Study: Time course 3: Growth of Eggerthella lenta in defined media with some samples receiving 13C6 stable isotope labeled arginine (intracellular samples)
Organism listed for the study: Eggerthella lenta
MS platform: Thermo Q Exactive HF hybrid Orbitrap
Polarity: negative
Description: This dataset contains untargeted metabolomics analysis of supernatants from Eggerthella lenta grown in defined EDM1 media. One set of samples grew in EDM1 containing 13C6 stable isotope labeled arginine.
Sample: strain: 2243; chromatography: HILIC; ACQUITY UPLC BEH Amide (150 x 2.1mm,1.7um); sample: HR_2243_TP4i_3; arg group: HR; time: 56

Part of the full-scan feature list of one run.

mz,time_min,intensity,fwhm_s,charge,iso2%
327.859,6.52,3.7e4,6,-,-
331.933,6.52,2.7e4,36,-,-
378.811,6.52,2.4e4,66,-,-
196.894,6.52,2.4e4,40,-,-
170.833,6.52,2.3e4,7,-,-
472.834,6.52,2.2e4,17,-,-
164.957,6.52,1.9e4,7,-,-
100.905,6.52,1.7e4,10,-,-
258.916,6.53,1.0e5,106,-,-
122.976,6.53,2.9e4,29,-,-
92.920,6.53,2.7e4,42,-,-
142.982,6.53,2.3e4,10,-,-
289.886,6.53,1.7e4,9,-,-
264.882,6.53,1.5e4,3,-,-
335.891,6.54,8.1e4,36,-,-
243.899,6.54,4.5e4,21,-,-
248.887,6.54,3.5e4,42,-,-
168.981,6.54,1.9e4,10,-,-
168.836,6.54,1.6e4,4,-,-
143.865,6.56,2.1e5,21,-,-
126.881,6.56,1.8e5,6,-,-
325.863,6.56,7.1e4,19,-,-
162.847,6.57,4.9e4,4,-,-
169.834,6.57,4.6e4,3,-,-
319.827,6.57,3.8e4,5,-,-
118.051,6.58,1.9e5,11,-,-
160.850,6.58,5.5e4,5,-,-
221.903,6.59,1.3e5,11,-,-
162.876,6.59,9.7e4,10,-,-
160.803,6.59,8.6e4,10,-,-
159.845,6.59,8.0e4,4,-,-
162.799,6.59,7.7e4,11,-,-
120.012,6.60,4.5e4,4,-,-
317.830,6.61,1.8e5,6,-,-
193.821,6.61,5.1e4,3,-,-
263.890,6.62,1.8e5,8,-,-
111.020,6.62,1.7e5,36,-,-
301.863,6.62,1.5e5,7,-,-
63.956,6.62,1.4e5,7,-,-
64.455,6.62,1.4e5,6,-,-
